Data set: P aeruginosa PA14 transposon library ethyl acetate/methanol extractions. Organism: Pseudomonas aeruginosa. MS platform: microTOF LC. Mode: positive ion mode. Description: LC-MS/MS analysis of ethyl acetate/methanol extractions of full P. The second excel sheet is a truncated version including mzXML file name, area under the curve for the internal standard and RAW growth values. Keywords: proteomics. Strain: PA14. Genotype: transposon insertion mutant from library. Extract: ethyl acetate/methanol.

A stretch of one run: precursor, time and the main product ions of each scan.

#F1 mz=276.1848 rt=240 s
# mz|Relative intensity
274.1881|100
175.0660|71
188.0753|36
146.0641|19
147.0699|19
176.0740|18
178.0570|13
159.0701|12
160.0742|11
202.0887|10
189.0837|9
273.2132|7
174.0686|6
179.0520|5
184.0732|5
177.0670|4
215.0995|4
129.0566|4
199.1045|4
93.0642|4
172.0764|4
183.0713|4
130.0416|3
161.0708|3
148.0735|3
166.0889|3
173.0777|3
200.1131|3
117.0609|3
228.0942|3
132.0498|3
163.0634|3
186.0738|3
162.0643|3
201.0882|3
248.1696|3

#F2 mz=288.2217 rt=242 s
# mz|Relative intensity
286.1863|100
159.0723|58
162.0581|40
184.0788|40
175.0678|39
172.0784|27
188.0769|25
160.0794|23
176.0756|23
198.0951|22
186.0861|20
147.0747|20
158.0659|19
146.0655|15
130.0674|12
189.0844|11
202.0904|9
240.1484|9
183.0730|9
199.0980|8
174.0592|7
187.0669|7
212.1186|7
173.0881|6
185.0851|6
214.1303|5
270.1843|5
200.0849|5
117.0610|5
201.0832|5
170.0676|5
226.1288|5
171.0747|4
144.0482|4
129.0784|3
191.0904|3

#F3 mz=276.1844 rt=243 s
# mz|Relative intensity
274.1867|100
175.0674|94
188.0768|45
159.0716|44
176.0710|25
186.0947|18
202.0900|17
146.0683|16
230.1214|15
147.0759|14
273.2104|13
162.0619|10
160.0666|9
133.0554|8
172.0795|8
231.1213|8
215.1372|8
189.0768|7
106.0702|7
174.0558|6
274.0461|6
131.0703|5
216.1062|5
130.0654|5
158.0621|5
203.0890|5
214.1174|5
144.0448|4
178.0525|4
199.1227|4
242.1572|4
190.0851|4
217.1145|4
256.1716|4
175.1370|4
200.0953|4

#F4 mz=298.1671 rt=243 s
# mz|Relative intensity
159.0697|100
172.0852|57
197.0951|19
187.0691|18
158.0609|16
202.1111|15
173.1225|15
210.1089|15
256.1765|15
296.2037|15
168.0830|13
198.0628|12
211.0987|11

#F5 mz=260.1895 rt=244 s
# mz|Relative intensity
175.0682|100
147.0713|17
188.0761|15
146.0652|14
176.0706|12
189.0797|5
186.0605|3
148.0744|3
162.0584|2
159.0712|2
130.0698|2
174.0593|2
133.0557|2
258.1629|1

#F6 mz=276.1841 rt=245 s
# mz|Relative intensity
274.1866|100
175.0666|62
159.0707|19
202.0939|18
189.0823|11
188.0777|10
176.0714|9
160.0756|7
273.2129|7
162.0632|5
186.0891|5
145.0717|4
147.0701|4
173.0922|4
177.0841|4
230.1145|4
258.1528|4
131.0630|4
148.0736|3
163.0635|3
158.0560|3
203.1000|3
243.1684|3
200.1083|3
214.1262|3
172.0766|3
184.0733|3
191.0568|3
161.0754|2
178.0585|2
175.2036|1

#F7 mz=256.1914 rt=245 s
# mz|Relative intensity
175.0669|100
186.0607|67
146.0659|30
188.0711|30
172.0804|13
147.0691|13
174.0624|10
189.0819|8
158.0640|7
184.0745|6
214.0913|6
160.0752|5
235.0821|5
176.0745|4
202.1020|4
159.0679|4
200.0741|4
145.0641|4
183.0715|4
150.9182|4
198.1076|3
173.0947|3
154.0746|3
201.0748|2

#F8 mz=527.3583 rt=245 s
# mz|Relative intensity
270.1911|100
211.1382|18
260.1686|13
272.2130|11
262.1692|8
381.2670|8
236.1682|7
485.3982|6
230.0759|6
357.1814|6
414.4299|5
271.1861|5
277.7517|5

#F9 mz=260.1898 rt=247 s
# mz|Relative intensity
175.0692|100
147.0727|21
188.0757|16
146.0656|13
176.0720|10
189.0816|6
148.0757|2
174.0590|2
130.0698|2
202.0899|1
133.0566|1
186.0611|1
177.0744|1
162.0584|1

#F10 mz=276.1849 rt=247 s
# mz|Relative intensity
274.1877|100
175.0673|73
159.0728|20
202.0914|13
146.0625|13
273.2090|13
176.0678|11
188.0769|9
147.0722|8
191.0745|6
162.0565|5
174.0813|4
216.0786|4
185.0865|4
256.0744|4
172.0777|4
116.0632|3
161.0754|3
143.0701|3
160.0724|3
158.0683|3
186.0840|3
246.1756|3
256.1764|3
132.0560|3
258.1595|3
187.1039|3
189.0838|3
133.0553|3
145.0794|3
184.0820|3
214.0954|3
247.1768|2
148.0736|2
231.1213|2
230.1258|2

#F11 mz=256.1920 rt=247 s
# mz|Relative intensity
175.0677|100
186.0603|54
146.0645|36
147.0724|26
188.0762|25
159.0679|19
172.0806|15
184.0766|13
200.0724|13
158.0640|11
176.0677|8
174.0568|8
190.0977|6
198.0867|6
185.0781|6
133.0627|4
189.0883|4
201.0831|4
118.0700|4
200.9799|4
155.0731|3
172.1847|3
187.2260|3

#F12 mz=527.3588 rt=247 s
# mz|Relative intensity
270.1881|100
381.2708|13
268.1687|12
357.1856|11
258.1875|8
211.1325|7
265.1397|6
271.1957|6
159.0754|5
185.0952|5
212.1317|5
260.1660|5
331.1652|5
177.9929|5
261.1793|4
330.0178|4
358.1892|4
160.0819|4
234.8867|3
272.2130|3
270.6968|3

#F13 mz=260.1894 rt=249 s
# mz|Relative intensity
175.0680|100
147.0722|22
188.0746|22
146.0644|17
176.0727|14
189.0814|5
186.0601|4
258.1812|3
148.0756|2
159.0717|2
133.0549|2
130.0688|2
174.0588|2
177.0766|2
172.0771|1

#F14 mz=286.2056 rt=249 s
# mz|Relative intensity
159.0714|100
175.0668|56
172.0811|53
198.0946|49
184.0798|43
162.0588|31
158.0625|22
188.0756|21
183.0717|16
147.0712|15
160.0765|14
185.0855|13
146.0613|13
240.1439|13
130.0686|11
186.0755|11
174.0643|11
199.0995|11
226.1271|10
201.0821|10
189.0839|10
284.2014|10
144.0509|9
173.0814|9
202.0886|9
187.0656|9
213.1118|8
167.0764|8
212.1194|7
120.0467|7
196.0775|7
171.0796|6
270.1855|6
142.0627|6
155.0732|6
176.0738|5

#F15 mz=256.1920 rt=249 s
# mz|Relative intensity
186.0625|100
175.0679|36
159.0728|33
184.0774|22
185.0833|20
172.0777|15
146.0638|14
188.0754|13
158.0561|12
174.0580|8
200.0757|8
147.0763|8
212.0723|6
168.0831|5
197.1041|5
129.0712|5
185.1647|5
187.0953|5
170.0640|5
230.1534|4
160.0720|4
167.0764|4
214.1380|4
242.2907|4
201.0737|4
162.0640|4
173.0948|4
182.0897|3
196.0942|3
198.0897|3

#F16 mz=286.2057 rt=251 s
# mz|Relative intensity
159.0712|100
184.0801|68
198.0948|67
175.0661|54
188.0741|42
172.0783|37
158.0629|26
162.0594|25
183.0717|20
160.0803|19
200.0774|18
199.1026|16
240.1433|16
185.0855|14
176.0730|14
174.0602|13
186.0744|13
201.0869|13
146.0604|12
212.1129|12
270.1949|10
196.0825|9
187.0647|9
130.0724|8
147.0714|8
226.1317|8
173.0873|7
145.0575|7
144.0488|7
132.0513|6
242.1587|6
180.0801|5
189.0785|5
284.1996|5
197.0884|5
202.0885|5

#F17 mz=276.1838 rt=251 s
# mz|Relative intensity
175.0673|100
274.1856|78
188.0748|23
176.0699|20
146.0634|13
159.0710|13
147.0732|11
202.0893|9
172.0790|7
273.2088|7
189.0823|6
133.0552|3
203.0919|3
161.0746|3
162.0637|3
242.1588|3
173.0877|3
186.0894|3
160.0705|3
178.0522|3
177.0818|2
190.0887|2
158.0639|2
200.1108|2
144.0516|2
216.1001|2
177.1942|2
230.1210|2
176.1521|1
93.0703|1
163.0807|1
231.1438|1
132.0465|1
148.0707|1
244.1393|1
243.1643|1

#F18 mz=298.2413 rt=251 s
# mz|Relative intensity
159.0742|100
172.0844|52
144.0829|29
184.0837|29
173.0895|20
170.0720|16
185.0777|15
224.1106|15
214.1190|12
296.2153|12
196.0849|12
212.1184|11
246.1154|11
130.0723|10
241.1507|10
188.9830|10
160.0844|9
201.0847|9
174.0855|8
135.1219|8
198.0777|8
202.0927|8
213.0757|8
225.1136|8
238.1312|8
145.0485|7
158.0601|6

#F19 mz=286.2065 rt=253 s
# mz|Relative intensity
184.0791|100
159.0720|93
198.0951|89
172.0813|55
175.0664|55
158.0643|36
185.0857|36
162.0592|33
183.0724|29
188.0762|24
146.0632|21
199.0995|20
212.1107|20
186.0688|18
176.0739|16
202.0888|15
284.2029|13
174.0591|12
240.1453|12
156.0830|12
173.0826|12
160.0780|12
226.1308|10
196.0838|10
187.0690|9
200.0988|8
147.0676|7
227.1323|7
210.0926|7
130.0630|7
214.1212|6
132.0541|5
157.0796|5
144.0438|5
201.0778|5
224.1116|4

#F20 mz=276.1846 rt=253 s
# mz|Relative intensity
274.1864|100
175.0662|70
159.0722|25
188.0752|20
176.0724|13
186.0969|9
273.2120|9
147.0699|8
158.0637|6
202.0922|6
189.0815|6
146.0645|5
160.0747|5
162.0574|5
130.0722|4
173.0776|4
174.0673|4
163.0632|3
230.1273|3
172.0779|3
144.0497|2
256.1744|2
119.0762|2
187.1022|2
200.1135|2
104.0512|2
242.1612|2
214.1189|2
177.0735|2
190.0742|1
231.1249|1
82.0595|1
103.0588|1
272.7450|1
116.0561|1
133.0624|1

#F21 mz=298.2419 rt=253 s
# mz|Relative intensity
159.0704|100
296.2044|64
172.0812|58
173.0860|50
184.0730|28
200.1078|23
198.0982|23
212.1054|18
175.0566|17
81.0694|16
144.0445|13
199.1133|13
257.0336|13
186.0567|12
188.0726|12
158.0641|11
214.1189|11
176.0673|11
236.2265|11
197.0947|10
174.0755|10
245.1561|10
177.0414|9
210.0992|9
183.0595|8
254.1598|8

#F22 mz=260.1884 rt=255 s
# mz|Relative intensity
186.0589|100
175.0665|92
258.1536|53
188.0735|24
146.0649|18
176.0703|16
147.0701|16
187.0623|9
200.0783|9
189.0792|8
159.0667|7
174.0637|6
202.0877|5
162.0636|5
201.0839|4
148.0734|3
190.0798|3
133.0552|3
161.0509|3
132.0498|3
160.0503|2
184.0759|2
183.0741|2
177.0700|2
215.0994|2
155.0808|2
212.1090|1
164.9899|1
170.0603|1
158.0638|1

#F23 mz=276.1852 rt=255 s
# mz|Relative intensity
274.1859|100
175.0661|36
159.0725|30
186.0950|11
273.2047|11
188.0747|10
160.0766|10
162.0567|8
147.0700|8
146.0628|7
176.0709|6
158.0638|5
172.0788|5
202.0900|4
130.0665|4
178.0510|3
173.0835|3
189.0814|2
187.0909|2
200.1070|2
161.0764|2
228.1459|2
256.1723|2
190.0886|1
242.1514|1
246.1653|1
184.0731|1
133.0587|1
216.1065|1
148.0710|1
230.1255|1

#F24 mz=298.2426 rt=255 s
# mz|Relative intensity
159.0703|100
172.0777|67
173.0844|27
184.0790|23
198.0988|23
183.0712|17
186.1023|15
157.0796|14
158.0585|14
160.0858|14
211.0891|13
248.9534|13
199.1314|13
282.1775|12
188.0814|11
175.0708|10
200.1221|10
144.0446|10
196.0804|10
226.1280|10
255.1670|9
283.1849|8
296.2147|8
103.0588|8
168.0827|8
174.0602|8
182.1066|8
296.1224|8

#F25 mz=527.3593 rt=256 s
# mz|Relative intensity
270.1861|100
381.2535|41
272.2107|36
357.1909|26
271.1899|15
493.9027|12
396.1187|10
260.1748|10
288.2056|9
506.2037|8
223.9388|7
437.2092|7
249.0741|7
268.1787|7
317.1413|6
362.1930|6
382.2809|4

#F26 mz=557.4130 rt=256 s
# mz|Relative intensity
270.1877|100
286.1869|53
272.2097|35
271.1870|25
288.1974|22
287.1895|12
273.2053|10
284.1939|6
429.8961|5
199.1494|5
285.2159|4
548.4838|4
186.0588|4
352.1223|4
366.9029|4
269.1713|4

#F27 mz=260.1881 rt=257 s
# mz|Relative intensity
175.0663|100
186.0604|66
258.1537|38
147.0707|34
146.0636|18
176.0734|16
188.0729|13
189.0780|13
187.0636|12
174.0593|11
202.0898|6
104.0576|4
159.0727|4
139.1524|3
130.0741|3
201.0758|3
133.0542|3
241.0613|3
118.0628|3
162.0538|3
200.0747|3
161.0508|3
131.0773|3
177.0667|3
144.0827|2
196.0757|2
184.0729|2
198.1071|2
142.0623|2
148.0810|2
190.0885|2
192.0710|2
230.1140|2
175.2141|2
197.0837|2
172.0810|2

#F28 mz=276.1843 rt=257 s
# mz|Relative intensity
274.1864|100
175.0674|55
273.2079|34
176.0728|13
188.0770|13
160.0735|11
159.0721|10
202.0897|7
189.0780|6
173.0842|5
146.0672|5
147.0684|4
178.0520|4
158.0637|3
174.0769|2
186.0582|2
145.0530|2
187.0986|2
207.0703|2
272.2043|2
230.0173|2
105.0548|2
218.1106|2
148.0732|2
185.0514|2
230.1237|2
231.2855|2
134.0642|1
170.0718|1
133.0477|1
190.0885|1
256.1656|1

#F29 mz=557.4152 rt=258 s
# mz|Relative intensity
270.1900|100
286.1843|93
272.2066|71
288.2013|42
271.1997|16
287.1906|15
412.8085|8
186.0847|6
158.0637|5
298.2249|5
175.0622|5
285.1726|5
406.2042|4
274.1931|4
159.0670|4
338.0905|4
417.0673|4
284.2154|4
433.4849|4
273.2124|3

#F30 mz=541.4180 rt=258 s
# mz|Relative intensity
270.1895|100
272.2080|63
271.1939|15
273.2086|9
288.1945|5
451.2614|3
320.7040|3
286.1961|3
274.2052|3
506.5188|3
186.0934|3
185.0861|2
482.2144|2
135.1217|2
256.9007|2
463.0090|2
446.2383|2
184.2026|2
268.1785|2
276.1705|2

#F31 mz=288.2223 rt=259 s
# mz|Relative intensity
159.0721|100
286.1844|84
175.0661|46
186.0902|39
162.0583|32
184.0799|27
198.0946|26
172.0789|25
160.0748|19
158.0636|19
188.0764|17
183.0708|14
199.0976|13
146.0650|11
185.0865|10
130.0698|8
202.0900|8
173.0841|7
189.0821|6
147.0700|6
176.0713|6
270.1893|6
163.0640|6
187.0982|6
212.1114|5
200.1050|5
116.0552|5
174.0650|4
214.1220|4
144.0478|4
226.1335|4
228.1437|3
171.0726|3
240.1410|3
156.0782|3
227.1310|2

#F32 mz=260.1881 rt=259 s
# mz|Relative intensity
175.0658|100
186.0595|38
146.0654|29
188.0743|24
258.1544|22
147.0712|18
176.0708|9
172.0725|7
189.0790|7
159.0749|6
162.0599|5
133.0549|5
130.0720|4
148.0731|4
178.0859|3
200.0725|3
161.0506|3
187.0634|3
184.0788|3
201.0877|3
177.0666|3
142.0622|3
134.0641|3
252.9517|3
190.0819|2
202.0964|2
215.0991|2
203.0903|2
214.1256|2
120.0798|2
229.0514|2
243.1240|2
174.9594|2
160.0814|2
174.0574|2

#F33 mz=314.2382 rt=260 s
# mz|Relative intensity
159.0712|100
188.0724|51
176.0721|43
175.0704|41
185.0860|35
216.1006|35
296.2021|35
146.0665|33
160.0764|33
226.1281|33
298.2143|33
184.0789|32
198.1001|32
202.0941|31
172.0772|30
131.0699|24
173.0814|20
115.0077|19
132.0715|19
162.0634|19
297.2238|19
186.0856|18
200.1113|18
196.0935|17
267.1563|17
119.0969|15
212.0808|14
268.1156|14
312.2077|12

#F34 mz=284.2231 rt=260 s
# mz|Relative intensity
198.0956|100
184.0791|79
186.0602|67
159.0712|56
175.0680|38
172.0785|32
162.0602|32
183.0708|29
158.0633|28
185.0859|23
174.0562|20
188.0757|20
212.1081|20
160.0802|19
202.0870|18
146.0679|18
226.1282|17
240.1455|16
156.0842|15
199.1040|14
200.0747|13
130.0698|9
201.0825|9
268.1748|7
176.0731|7
213.1141|6
173.0848|6
187.0660|6
196.0819|6
182.1197|5
171.0756|5
177.0392|5
167.0593|5
224.1101|5
79.0561|4
117.0675|4

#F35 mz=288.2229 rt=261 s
# mz|Relative intensity
159.0726|100
286.1860|73
184.0798|38
172.0804|34
198.0957|34
186.0902|31
175.0668|28
162.0592|21
158.0647|19
183.0710|17
188.0749|14
160.0783|13
185.0843|10
199.0988|10
146.0646|9
174.0597|7
176.0728|6
270.1883|6
226.1283|6
173.0863|5
212.1113|5
144.0492|5
240.1424|5
147.0721|5
130.0719|5
200.1043|5
189.0810|4
214.1223|4
145.0573|4
202.0900|4
187.0924|3
196.0822|3
242.1559|2
156.0881|2
163.0657|2
132.0497|2

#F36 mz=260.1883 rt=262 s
# mz|Relative intensity
175.0674|100
186.0594|38
146.0638|27
258.1547|23
188.0769|19
176.0715|14
147.0716|11
187.0595|10
133.0567|8
159.0690|8
189.0815|6
148.0777|6
104.0512|5
172.0759|5
156.0906|3
144.0829|3
132.0498|3
157.0614|3
174.0563|3
162.0556|3
105.0353|3
142.0776|3
158.0718|3
200.1047|3
120.0800|3
130.0723|3
179.7830|3
177.0754|2
178.0777|2
203.0907|2
92.0646|2
202.1017|2

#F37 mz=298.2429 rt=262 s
# mz|Relative intensity
172.0804|100
159.0736|55
173.0889|35
184.0799|22
160.0769|20
145.0562|16
296.2068|14
175.0653|10
221.7502|10
256.2169|10
279.2619|9
170.0672|8
253.1245|8
210.0957|7
185.0863|7
226.1189|7
212.1090|7
225.1136|7
198.0935|6
187.1124|6
130.0650|6
216.1103|6
196.0938|6
146.0561|5
158.9903|5
161.0914|5
229.1387|5
230.1432|5
158.0638|5
249.1043|5
294.9430|5
186.0861|5
199.1134|5
162.0637|5
237.8558|4
188.0815|4

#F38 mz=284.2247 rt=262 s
# mz|Relative intensity
198.0954|100
184.0796|84
159.0717|47
183.0724|44
186.0619|35
172.0789|34
158.0637|34
175.0668|29
185.0861|24
162.0583|21
146.0633|19
174.0585|19
226.1295|16
188.0746|15
212.1107|15
176.0731|14
240.1436|14
199.0992|12
160.0778|11
156.0837|10
196.0778|9
202.0879|8
145.0591|8
268.1716|6
116.0512|6
168.0881|6
200.0774|6
173.0887|6
129.0719|5
170.0676|5
244.1752|5
104.0512|5
167.0788|4
254.1552|4
144.0497|4
128.0494|4

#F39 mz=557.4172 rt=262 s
# mz|Relative intensity
286.1845|100
270.1897|95
272.2051|69
288.1989|54
287.1928|23
273.2059|13
185.0884|12
271.1948|10
274.1829|9
289.2201|8
382.2491|5
162.0585|5
298.2253|5
393.3832|5
159.0720|5
435.6646|5
199.0235|5
406.2945|4
227.0977|4
238.2984|4
284.2096|4
271.3405|3
286.9733|3
523.2244|3
174.0686|3
275.0173|3
551.3539|3
285.1995|3

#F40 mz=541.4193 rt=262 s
# mz|Relative intensity
270.1903|100
272.2052|84
271.1928|17
286.1938|9
273.1944|8
114.1074|7
185.0863|6
186.0936|5
148.0889|5
377.8501|5
225.1136|5
197.0322|4
275.1865|4
274.2301|4
440.1197|4
184.0817|4
276.1708|4
455.2108|3
482.2429|3
